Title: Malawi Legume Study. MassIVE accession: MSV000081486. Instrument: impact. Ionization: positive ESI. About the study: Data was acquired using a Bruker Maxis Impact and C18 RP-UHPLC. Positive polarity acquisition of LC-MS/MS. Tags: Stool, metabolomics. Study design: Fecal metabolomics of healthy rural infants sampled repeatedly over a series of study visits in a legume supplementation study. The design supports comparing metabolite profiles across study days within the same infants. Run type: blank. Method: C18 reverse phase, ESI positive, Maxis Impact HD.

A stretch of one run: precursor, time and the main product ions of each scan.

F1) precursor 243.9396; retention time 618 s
107.968 23.2 | 146.123 3.5 | 177.012 4.8 | 184.886 3.6 | 202.101 3.1 | 221.003 3.5 | 230.886 5.6 | 242.199 4.1 | 242.251 3.1 | 242.282 100.0

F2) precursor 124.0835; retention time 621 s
83.059 4.0 | 100.949 0.7 | 124.087 100.0

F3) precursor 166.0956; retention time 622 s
83.063 8.1 | 124.087 100.0 | 125.068 19.1 | 128.060 5.2 | 149.083 7.1

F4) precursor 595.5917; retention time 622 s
90.977 11.3 | 158.962 44.1 | 226.949 100.0 | 230.952 8.3 | 236.235 11.0 | 294.937 30.6 | 306.972 7.4 | 326.097 8.3 | 362.921 35.8 | 386.957 7.8 | 430.914 7.8 | 527.009 6.6 | 577.566 7.4 | 593.348 7.4

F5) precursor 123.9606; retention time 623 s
107.061 5.5 | 121.961 5.7 | 123.964 100.0

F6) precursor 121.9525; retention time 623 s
77.041 100.0 | 95.060 73.3

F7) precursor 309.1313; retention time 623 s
90.977 5.8 | 106.948 6.3 | 158.974 5.6 | 170.980 5.4 | 172.975 8.4 | 198.131 5.6 | 213.976 6.8 | 241.041 8.4 | 243.939 4.7 | 258.971 5.4 | 278.208 7.0 | 309.130 100.0

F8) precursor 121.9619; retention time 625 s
121.075 2.9 | 121.935 3.6 | 121.966 100.0 | 122.071 5.2 | 122.087 3.6

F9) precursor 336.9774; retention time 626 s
89.927 33.9 | 90.968 28.6 | 132.986 100.0 | 133.987 48.2 | 134.998 42.0 | 165.018 21.4 | 183.111 18.7 | 190.906 32.1 | 198.980 18.7 | 203.062 20.5 | 270.972 20.5 | 315.228 32.1 | 335.232 18.7 | 336.978 31.3

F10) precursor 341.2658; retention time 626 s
108.987 6.7 | 156.947 8.9 | 188.119 6.2 | 197.109 5.1 | 203.020 7.2 | 204.987 5.1 | 205.078 6.7 | 214.093 4.8 | 272.978 5.4 | 300.997 4.6 | 339.177 8.6 | 339.229 12.9 | 339.285 7.0 | 341.264 100.0

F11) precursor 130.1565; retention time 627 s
87.090 6.8 | 121.960 4.9 | 130.159 100.0

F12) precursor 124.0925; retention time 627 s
83.063 100.0 | 97.115 43.8 | 107.061 46.3

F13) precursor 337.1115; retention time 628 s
123.040 46.5 | 132.989 100.0 | 134.999 81.4 | 159.965 46.5 | 200.953 53.5 | 209.000 51.1 | 209.112 74.4 | 226.948 46.5 | 235.159 46.5 | 266.965 51.1 | 268.964 53.5 | 276.147 62.8 | 309.016 81.4 | 335.211 90.7

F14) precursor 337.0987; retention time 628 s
90.975 6.1 | 127.040 3.5 | 132.986 11.0 | 134.989 4.1 | 135.002 6.1 | 139.038 6.9 | 170.964 3.5 | 200.945 5.0 | 212.980 6.9 | 240.730 6.1 | 270.973 8.9 | 277.142 4.1 | 287.008 3.7 | 337.101 100.0

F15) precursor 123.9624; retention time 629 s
83.056 7.8 | 107.061 16.6 | 123.965 100.0

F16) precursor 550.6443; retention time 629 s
158.962 30.8 | 167.049 28.2 | 210.947 22.2 | 216.922 21.4 | 226.946 37.6 | 243.944 28.2 | 298.343 100.0 | 311.296 39.3 | 407.090 29.1 | 416.026 32.5 | 448.819 23.9 | 494.027 27.3 | 521.860 27.3 | 548.329 24.8

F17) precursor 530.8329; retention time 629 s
90.978 13.0 | 158.964 15.5 | 159.965 2.6 | 189.039 3.6 | 200.945 2.8 | 209.024 2.7 | 226.949 100.0 | 228.953 4.8 | 256.963 6.5 | 326.948 4.1 | 331.061 2.7 | 362.930 11.0 | 464.969 3.8 | 509.018 2.5

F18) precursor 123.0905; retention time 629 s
83.063 8.5 | 107.062 12.9 | 123.092 100.0

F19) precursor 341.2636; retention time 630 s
104.991 7.9 | 153.057 7.0 | 175.936 9.9 | 189.055 6.4 | 191.012 9.3 | 207.097 7.3 | 218.938 8.2 | 226.943 5.0 | 273.072 6.1 | 284.241 9.6 | 301.073 9.3 | 339.112 5.0 | 339.290 5.0 | 341.262 100.0
